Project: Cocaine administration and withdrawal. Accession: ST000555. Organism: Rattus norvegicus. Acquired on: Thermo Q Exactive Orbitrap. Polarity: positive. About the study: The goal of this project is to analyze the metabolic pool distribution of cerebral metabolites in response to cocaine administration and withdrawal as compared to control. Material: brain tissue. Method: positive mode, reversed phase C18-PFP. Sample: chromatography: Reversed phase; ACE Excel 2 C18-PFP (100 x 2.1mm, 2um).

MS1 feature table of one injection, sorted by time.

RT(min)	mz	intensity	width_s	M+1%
4.36	561.5	7.9e4	2	42
4.36	562.6	4.9e4	3	-
4.36	841.5	4.2e4	2	-
4.36	86.5	4.1e4	5	-
4.36	945.1	2.6e4	4	-
4.37	204.9	1.1e5	20	-
4.37	555.6	6.5e4	3	-
4.37	966.6	6.1e4	2	46
4.37	160.2	4.7e4	17	-
4.37	863.4	4.6e4	3	42
4.37	847.2	3.9e4	2	-
4.37	940.8	3.6e4	2	-
4.37	268.9	2.7e4	7	-
4.37	576.2	7.9e4	2	-
4.37	570.3	5.8e4	2	-
4.37	213.0	4.4e4	14	-
4.37	211.1	3.1e4	10	-
4.37	566.8	2.8e4	2	-
4.38	583.3	5.1e4	2	57
4.38	577.2	5.1e4	2	-
4.38	564.5	4.0e4	2	-
4.38	117.2	3.6e4	19	-
4.38	737.1	3.0e4	2	-
4.38	956.9	2.9e4	6	-
4.38	937.9	2.8e4	3	-
4.39	921.4	7.4e4	3	-
4.39	591.4	5.1e4	3	-
4.39	590.5	3.9e4	3	-
4.39	232.1	3.3e4	10	-
4.39	995.3	3.2e4	3	49
4.39	994.2	3.0e4	6	-
4.39	988.0	1.1e5	4	46
4.39	982.8	7.9e4	4	53
4.39	914.5	7.5e4	3	52
4.39	598.2	6.2e4	2	50
4.39	452.1	4.8e4	3	-
4.39	579.5	4.5e4	2	-
4.39	998.5	4.4e4	2	-
4.39	923.2	4.2e4	3	-
4.39	984.1	3.9e4	3	-
